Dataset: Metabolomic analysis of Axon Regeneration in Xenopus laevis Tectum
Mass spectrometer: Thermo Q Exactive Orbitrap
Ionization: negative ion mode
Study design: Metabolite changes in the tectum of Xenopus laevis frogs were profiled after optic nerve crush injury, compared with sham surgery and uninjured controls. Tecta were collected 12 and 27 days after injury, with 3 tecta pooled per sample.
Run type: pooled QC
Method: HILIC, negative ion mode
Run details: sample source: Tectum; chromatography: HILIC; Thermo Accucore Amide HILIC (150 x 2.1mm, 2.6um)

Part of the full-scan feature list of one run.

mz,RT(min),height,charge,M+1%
182.988,5.42,3.4e4,-,-
178.977,5.42,3.4e4,-,-
225.897,5.42,3.3e4,-,-
142.974,5.42,3.3e4,-,-
182.834,5.42,3.3e4,-,-
274.007,5.42,3.3e4,-,-
150.941,5.42,3.3e4,-,-
293.177,5.42,3.2e4,-,-
110.999,5.42,3.2e4,-,-
159.845,5.42,3.2e4,-,-
300.097,5.42,3.1e4,-,-
193.927,5.42,3.1e4,-,-
137.006,5.42,3.1e4,-,-
293.090,5.42,3.0e4,-,-
178.815,5.42,3.0e4,-,-
107.993,5.42,3.0e4,-,-
226.049,5.42,2.9e4,-,-
183.920,5.42,2.9e4,-,-
173.868,5.42,2.9e4,-,-
314.113,5.42,2.8e4,-,-
131.036,5.42,2.7e4,-,-
276.018,5.42,2.7e4,-,-
194.860,5.42,2.7e4,-,-
248.961,5.42,2.7e4,-,-
261.981,5.42,2.6e4,-,-
276.111,5.42,2.6e4,-,-
197.808,5.42,2.6e4,-,-
300.032,5.42,2.5e4,-,-
265.989,5.42,2.5e4,-,-
128.017,5.42,2.4e4,-,-
144.923,5.42,2.4e4,-,-
168.989,5.42,2.4e4,-,-
321.103,5.42,2.4e4,-,-
188.915,5.42,2.4e4,-,-
215.868,5.42,2.4e4,-,-
117.018,5.42,2.4e4,-,-
305.964,5.42,2.3e4,-,-
240.065,5.42,2.3e4,-,-
160.018,5.42,2.3e4,-,-
163.005,5.42,2.3e4,-,-
